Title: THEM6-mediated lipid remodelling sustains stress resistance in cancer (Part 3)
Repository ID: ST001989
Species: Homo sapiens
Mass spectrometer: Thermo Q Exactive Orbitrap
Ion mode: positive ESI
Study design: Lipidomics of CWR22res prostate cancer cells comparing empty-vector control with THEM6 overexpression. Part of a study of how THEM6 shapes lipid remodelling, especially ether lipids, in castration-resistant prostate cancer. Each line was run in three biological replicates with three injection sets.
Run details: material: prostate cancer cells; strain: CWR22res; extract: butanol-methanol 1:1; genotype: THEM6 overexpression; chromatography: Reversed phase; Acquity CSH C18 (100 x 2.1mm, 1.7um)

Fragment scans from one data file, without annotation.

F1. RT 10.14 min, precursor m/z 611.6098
strong (>30%): 264.2674 548.5402 576.5067
medium (5-30%): 186.1174 265.2719 282.2773 311.2553 312.2602 339.2879 340.2927 415.3501 549.5391
weak (<5%): 171.9250 357.0637

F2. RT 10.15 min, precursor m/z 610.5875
strong (>30%): 264.2675 311.2568 339.2880 548.5394 575.5021
medium (5-30%): 120.9659 218.9429 313.2733 337.2728 530.5342
weak (<5%): 63.9449 63.9742 83.0852 237.2223

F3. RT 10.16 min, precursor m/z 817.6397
strong (>30%): 184.0724
medium (5-30%): 185.0763 186.0773 205.0010 206.8497 220.7578 817.6284

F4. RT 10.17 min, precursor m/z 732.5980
strong (>30%): 184.0728 313.2725
medium (5-30%): 132.9612 239.2368 284.8858 406.9054 407.7942 475.3267 500.0660 615.7083
weak (<5%): 66.0685

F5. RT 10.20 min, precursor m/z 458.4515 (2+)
strong (>30%): 262.9053 341.3506 458.4481
medium (5-30%): 69.9563 89.0575 91.2920 95.1585 103.5412 109.9734 134.0306 249.2793 268.2981 425.1879 435.6495

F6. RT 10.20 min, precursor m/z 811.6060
strong (>30%): 184.0726
weak (<5%): 86.0962 146.9812 185.0760 628.5282 752.5189 811.6035

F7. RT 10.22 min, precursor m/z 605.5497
strong (>30%): 152.9185 163.0049 163.1061 553.4089

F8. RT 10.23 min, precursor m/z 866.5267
strong (>30%): 164.0074 184.0727 627.5322 768.5517
medium (5-30%): 83.0750 85.9278 207.9980 286.1436 316.1451 317.3776 793.3118 825.5461

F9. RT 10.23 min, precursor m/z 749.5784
strong (>30%): 184.0727 608.5574
medium (5-30%): 185.0762 606.5510 607.5575

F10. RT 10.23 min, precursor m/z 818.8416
strong (>30%): 184.0720 268.2996 633.5795
medium (5-30%): 89.9563 95.0732 259.9697 442.9200 551.5494 727.2626

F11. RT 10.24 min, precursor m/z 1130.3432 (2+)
strong (>30%): 605.5474 606.5525 768.5508 769.5532 1123.1589
medium (5-30%): 162.3174 183.8187 251.7155 400.6263

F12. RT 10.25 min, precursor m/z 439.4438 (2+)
strong (>30%): 439.4402
medium (5-30%): 64.7036 65.4804 68.1594 68.1971 77.6219 324.2856 598.8784 778.9788

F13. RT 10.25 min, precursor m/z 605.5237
strong (>30%): 54.1795 59.6797 84.2479 88.0278 91.2950 96.5956 97.4925 123.3881 123.6020 151.6891 577.9951

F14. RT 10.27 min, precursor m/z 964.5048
strong (>30%): 164.0076 768.5467
medium (5-30%): 75.8731 78.0006 92.0884 318.3716 490.7367 587.8451 725.5085 884.6390

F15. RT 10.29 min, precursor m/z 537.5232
strong (>30%): 56.0683 88.0129 249.0062 287.0770 492.5339 537.5162

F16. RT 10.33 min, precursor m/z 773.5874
strong (>30%): 184.0727
medium (5-30%): 185.0767 632.5675

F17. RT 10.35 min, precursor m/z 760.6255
strong (>30%): 184.0727 313.2726
medium (5-30%): 339.2886 563.5393 760.6154
weak (<5%): 83.0853 97.1008

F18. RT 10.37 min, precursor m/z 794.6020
strong (>30%): 146.9815 735.5239 794.5934
medium (5-30%): 86.0963 139.8919 184.0745 483.8752 579.5251 595.1722

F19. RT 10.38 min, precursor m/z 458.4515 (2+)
strong (>30%): 262.9055 458.4502
medium (5-30%): 67.2927 91.2952 92.0060 139.4892 164.9295 187.5679 193.2303 217.9801 255.9890 341.3507 568.7971

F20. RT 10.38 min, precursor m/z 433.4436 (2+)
strong (>30%): 433.4428
medium (5-30%): 82.4904 98.1613 105.4525 139.7931 152.7162 166.1144 228.1193 268.3004 341.3482 424.9278 471.1456 665.1958 753.9424

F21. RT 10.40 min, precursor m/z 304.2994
strong (>30%): 304.2984
medium (5-30%): 75.1028 92.0409 111.1164 120.9183 199.1686 221.1245 278.8044

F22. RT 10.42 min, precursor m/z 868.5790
strong (>30%): 711.5261 770.6005
medium (5-30%): 184.0723 588.3823 832.2699

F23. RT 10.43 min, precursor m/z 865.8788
strong (>30%): 61.9394 70.9069 134.9666 170.0827 341.3515 402.7745 452.4310 579.5777 618.6500 753.0190 865.8711

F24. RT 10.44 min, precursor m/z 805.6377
strong (>30%): 184.0727 386.2767
medium (5-30%): 154.0129 184.8637 185.0770 186.0779 190.9581 200.1380 308.7255 385.2721 554.6195

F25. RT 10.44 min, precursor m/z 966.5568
strong (>30%): 711.5298 770.5994
medium (5-30%): 126.8304 255.7208 526.0507

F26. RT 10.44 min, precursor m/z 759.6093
strong (>30%): 184.0728
medium (5-30%): 86.0961 146.9812 185.0758 565.5514 711.5284 748.6172
weak (<5%): 108.0390 508.2106 644.0564 650.8587 711.4144 712.5364 749.6018

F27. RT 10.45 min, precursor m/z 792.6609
strong (>30%): 184.0727
medium (5-30%): 748.6122
weak (<5%): 185.0764 186.0775

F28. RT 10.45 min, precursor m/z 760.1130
strong (>30%): 184.0727
medium (5-30%): 619.5644 711.5235 712.5279
weak (<5%): 57.0700 86.0961 146.9813 185.0766 339.2858 518.4713 563.5364 733.2527 748.6188 749.6125

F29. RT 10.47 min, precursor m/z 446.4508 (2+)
strong (>30%): 446.4508
medium (5-30%): 97.5536 145.7691 184.4116 198.6856 233.0180 268.2994 314.3288 338.3034 437.9377

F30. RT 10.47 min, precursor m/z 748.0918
strong (>30%): 184.0728

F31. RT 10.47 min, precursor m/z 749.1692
strong (>30%): 184.0727
medium (5-30%): 185.0763

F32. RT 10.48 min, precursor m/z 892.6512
strong (>30%): 264.2678 614.6213 794.6773
medium (5-30%): 166.9073 282.2761 341.3497 366.7660 632.6331

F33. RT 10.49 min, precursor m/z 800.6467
strong (>30%): 184.0727
medium (5-30%): 800.6487
weak (<5%): 185.0762

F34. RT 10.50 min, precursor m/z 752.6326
strong (>30%): 184.0727 185.0765 186.0771
medium (5-30%): 184.1347 187.0809 245.7619 262.9069 303.2656 318.2425 360.8820 415.1411 471.8256 696.1871 752.6295

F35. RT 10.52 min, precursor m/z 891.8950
strong (>30%): 341.3526 605.5956 891.8889
medium (5-30%): 90.8806 366.8198 390.7539 571.5639 858.5821

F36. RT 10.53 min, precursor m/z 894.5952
strong (>30%): 737.5398 796.6151
medium (5-30%): 90.8734 131.1734 343.3798 656.3024

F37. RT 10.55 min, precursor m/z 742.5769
strong (>30%): 351.2899 392.2931
medium (5-30%): 232.9300 255.1609 319.7207 319.8751 361.2980 378.2766 388.0077 687.3690 698.5591

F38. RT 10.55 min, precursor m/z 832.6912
strong (>30%): 184.0730 647.5914
medium (5-30%): 89.9151 96.9529 135.1485 179.9449 384.3700 485.9940 774.6277

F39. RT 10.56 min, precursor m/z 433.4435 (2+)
strong (>30%): 433.4422
medium (5-30%): 268.2992 296.8097 312.2880 314.3278 341.3503 424.9324
weak (<5%): 269.6007 313.2930 314.8296 402.9161 424.4363 425.4283 554.5938

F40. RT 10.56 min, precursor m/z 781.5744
strong (>30%): 781.5763
medium (5-30%): 55.9067 62.0247 66.0154 427.3735

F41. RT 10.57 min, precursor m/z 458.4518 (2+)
strong (>30%): 262.9057
medium (5-30%): 69.2932 94.7477 98.4497 121.5565 127.4878 341.3505 345.1735 362.3069 379.3917 458.4495 705.7717

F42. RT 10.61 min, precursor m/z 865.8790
strong (>30%): 341.3508 579.5787
medium (5-30%): 61.0700 152.0418 203.8252 213.0725 296.7684 367.2202 394.4791 416.2097 835.1151

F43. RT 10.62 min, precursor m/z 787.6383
strong (>30%): 184.0727
medium (5-30%): 185.0758 646.5772 787.6332
weak (<5%): 104.9859 129.8649 153.1661 164.0244 224.1211 471.1229 645.4673

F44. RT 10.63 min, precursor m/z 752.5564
strong (>30%): 164.0074 262.9061 360.8837 709.5087 752.5483
medium (5-30%): 96.0736 120.9659 184.0728 735.0623

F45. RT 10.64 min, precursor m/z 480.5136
strong (>30%): 480.5117
medium (5-30%): 284.8878 320.3365 467.0647 472.7602
weak (<5%): 56.9912 61.9957

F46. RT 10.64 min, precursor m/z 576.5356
strong (>30%): 59.9566 87.9777 114.9959 171.1071 367.3533 399.0895

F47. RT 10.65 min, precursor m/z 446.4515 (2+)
strong (>30%): 446.4501
medium (5-30%): 268.2991 296.8101 314.3268 338.3040 341.3506 437.4433 437.9413
weak (<5%): 287.3049 314.8293 339.3073 342.3544 438.4394 554.5974

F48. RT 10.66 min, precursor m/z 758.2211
strong (>30%): 299.0603 359.0269
medium (5-30%): 73.0465 91.0570 149.0442 167.0548 221.0833 225.0421 239.0940 281.0493 355.0683 415.0349 429.0868 503.1058

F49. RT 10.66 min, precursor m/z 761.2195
strong (>30%): 184.0726 299.0601 300.0611 301.0583 620.5681
medium (5-30%): 167.0551 302.0578 357.0652 359.0269 360.0264 361.0254 431.0852 432.0853 506.1034

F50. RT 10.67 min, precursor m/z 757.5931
strong (>30%): 299.0603 355.0693 359.0270 415.0355 429.0868
medium (5-30%): 149.0439 167.0547 225.0431 239.0937 281.0497 339.2892 367.3195 368.3246 503.1058

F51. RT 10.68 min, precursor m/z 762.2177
strong (>30%): 184.0727

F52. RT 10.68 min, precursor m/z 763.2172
strong (>30%): 184.0728
medium (5-30%): 185.0763

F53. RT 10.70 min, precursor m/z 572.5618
strong (>30%): 85.8863 88.0801 94.0296 329.6943 334.8425 391.8086 424.0350

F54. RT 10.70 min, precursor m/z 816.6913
strong (>30%): 184.0727
medium (5-30%): 185.0764
weak (<5%): 186.0776

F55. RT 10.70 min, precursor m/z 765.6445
strong (>30%): 184.0725 185.0762
medium (5-30%): 186.0772 395.1427 398.7042 765.6338
weak (<5%): 113.0476 268.7363

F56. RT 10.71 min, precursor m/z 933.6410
strong (>30%): 123.8617 229.8057 326.6907 408.8734 652.5903 776.5903 835.6622 850.8564
medium (5-30%): 65.9817 140.9767 238.8700

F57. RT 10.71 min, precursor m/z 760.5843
strong (>30%): 184.0728 299.0607 300.0612 301.0581
medium (5-30%): 167.0551 239.0938 355.0696 357.0681 359.0275 360.0287 361.0235 417.0320 431.0862 505.1047

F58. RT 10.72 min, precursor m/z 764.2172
strong (>30%): 184.0727
medium (5-30%): 185.0763 186.0776

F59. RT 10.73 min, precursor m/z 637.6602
strong (>30%): 637.6592
medium (5-30%): 127.0761 155.9098 204.8771 337.3062

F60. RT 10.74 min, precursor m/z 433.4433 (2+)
strong (>30%): 433.4422
medium (5-30%): 268.2985 312.2881 314.3271 341.3510 424.4363 424.9326
weak (<5%): 85.1010 91.2938 269.3023 296.8097 306.3174 312.2542 314.8299

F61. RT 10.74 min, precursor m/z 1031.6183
strong (>30%): 776.5859 835.6655
medium (5-30%): 184.1669 252.2011 331.7514 334.2442 456.8281 464.1053 541.7803 548.7128

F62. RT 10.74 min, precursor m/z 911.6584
strong (>30%): 184.0728
medium (5-30%): 82.5367 87.4859 91.2944 98.2186 109.2283 153.7668 157.7920 177.3235 193.4634 242.4147 357.4542

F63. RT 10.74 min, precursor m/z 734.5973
strong (>30%): 184.0730 593.5715
medium (5-30%): 51.9240 57.0702 57.9447 90.8950 379.3387 407.9032 515.2533 603.1682

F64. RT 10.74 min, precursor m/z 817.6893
strong (>30%): 184.0728
medium (5-30%): 185.0763

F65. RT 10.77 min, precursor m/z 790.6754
strong (>30%): 184.0727
weak (<5%): 185.0761 186.0771

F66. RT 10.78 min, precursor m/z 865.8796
strong (>30%): 341.3515 579.5779 865.8678
medium (5-30%): 180.1310 236.2787 658.7812 697.9403

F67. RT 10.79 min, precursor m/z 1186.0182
strong (>30%): 591.4948 617.5099
medium (5-30%): 175.8799 384.8617 384.9655 638.6871 715.2139
weak (<5%): 383.1089

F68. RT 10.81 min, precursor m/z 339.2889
strong (>30%): 142.9479 339.2905
medium (5-30%): 67.0993 106.9097 109.1004 119.8704

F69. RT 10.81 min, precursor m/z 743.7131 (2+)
strong (>30%): 446.4503
medium (5-30%): 338.3045 446.9517 704.3102 995.0452 1222.0356
weak (<5%): 123.9892 132.6981 391.9504 596.0675 819.1915 1394.2245

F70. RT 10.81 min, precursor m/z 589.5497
strong (>30%): 314.2747 315.2795 316.2827 554.5112
medium (5-30%): 68.0742 110.0129 269.8635 279.1013 313.2710 430.9493

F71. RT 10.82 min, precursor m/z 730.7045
strong (>30%): 339.2875 446.4501
medium (5-30%): 240.9233 307.2988 338.3016 392.2894 433.4403 433.9431 446.9539 589.5532
weak (<5%): 67.0544 69.0695

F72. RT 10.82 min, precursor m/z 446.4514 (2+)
strong (>30%): 446.4502
medium (5-30%): 268.2990 314.3280 338.3035 341.3510 437.4428 437.9418
weak (<5%): 296.8089 297.3111 314.8299 339.3077 342.3549 438.4374 554.5959

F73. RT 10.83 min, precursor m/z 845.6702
strong (>30%): 184.0723 186.0761
medium (5-30%): 113.0248 185.0763 236.9695 318.2215 440.1723 591.0212 605.0499 775.4964

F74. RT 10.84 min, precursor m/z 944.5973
strong (>30%): 661.6087
medium (5-30%): 85.3528 91.2934 348.2478 596.7675

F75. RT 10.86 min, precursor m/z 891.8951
strong (>30%): 341.3510 605.5950 891.8920
medium (5-30%): 126.8657 153.8841 184.2292 338.3057
weak (<5%): 213.7796

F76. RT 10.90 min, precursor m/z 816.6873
strong (>30%): 184.0727

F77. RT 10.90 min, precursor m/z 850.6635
strong (>30%): 184.0726
medium (5-30%): 74.0196 79.0153 262.9069 344.6516 442.4062 592.1656 782.7752 790.0985 807.2236 850.6536

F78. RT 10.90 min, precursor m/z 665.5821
strong (>30%): 59.0482 75.9522 83.9828 177.1646 183.0636 403.3254 431.2914 464.5161

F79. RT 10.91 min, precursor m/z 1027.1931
strong (>30%): 91.1281 95.0094 222.0297 362.3431 764.2509 913.4295

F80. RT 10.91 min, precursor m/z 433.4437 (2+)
strong (>30%): 433.4424
medium (5-30%): 91.2928 268.2982 312.2891 341.3510 424.9369
weak (<5%): 99.6591 314.3289 384.4862 424.4350 451.9129 530.6316 614.5063 783.7159

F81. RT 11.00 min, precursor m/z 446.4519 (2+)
strong (>30%): 446.4504
medium (5-30%): 268.2988 314.3275 338.3041 341.3515 437.4457 437.9417
weak (<5%): 95.0855 296.8091 297.3107 314.8297 339.3078 438.4382 554.5944

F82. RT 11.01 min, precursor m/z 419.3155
strong (>30%): 57.0699 71.0855 79.0467 85.1009 149.0229 306.2763 320.2569 361.2092
medium (5-30%): 51.0713

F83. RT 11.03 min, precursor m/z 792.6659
strong (>30%): 56.0601 117.9494 121.1405 138.9384 183.1638 184.0726 185.0776 350.3009 591.7609 644.7967 790.4011

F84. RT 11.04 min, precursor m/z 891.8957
strong (>30%): 341.3524 605.5953 891.8922
medium (5-30%): 148.1161 417.0891 875.6000

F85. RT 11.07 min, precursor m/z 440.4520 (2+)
strong (>30%): 440.4498
medium (5-30%): 61.2874 62.5549 68.5089 80.8657 118.0760 131.3948 162.3264 183.6850 284.2790 314.3274 468.0761 507.5436

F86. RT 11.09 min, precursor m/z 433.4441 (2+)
strong (>30%): 433.4428
medium (5-30%): 78.5941 91.2918 108.7291 110.7059 120.1912 121.4313 130.0151 190.7774 312.2881 319.3649 365.4718 424.9353 850.5931

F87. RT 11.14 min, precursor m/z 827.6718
strong (>30%): 184.0728
weak (<5%): 185.0766 827.6676

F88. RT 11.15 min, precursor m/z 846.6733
strong (>30%): 184.0724
medium (5-30%): 85.0590 252.0652 427.1447 622.5466 661.6104 693.4077

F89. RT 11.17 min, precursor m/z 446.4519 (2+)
strong (>30%): 446.4502
medium (5-30%): 268.2986 314.3271 338.3037 341.3504 437.9421
weak (<5%): 143.8194 296.8113 339.3071 437.4450 462.5271 505.3876 627.6391 743.7932

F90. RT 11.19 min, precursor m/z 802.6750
strong (>30%): 184.0727
weak (<5%): 185.0762 802.6663

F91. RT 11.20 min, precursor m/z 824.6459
strong (>30%): 162.2121 645.4666 765.5638 801.2570 824.6474
medium (5-30%): 59.9964 121.0316 141.9854 161.1939 183.9091 213.9042 515.5286 766.3816
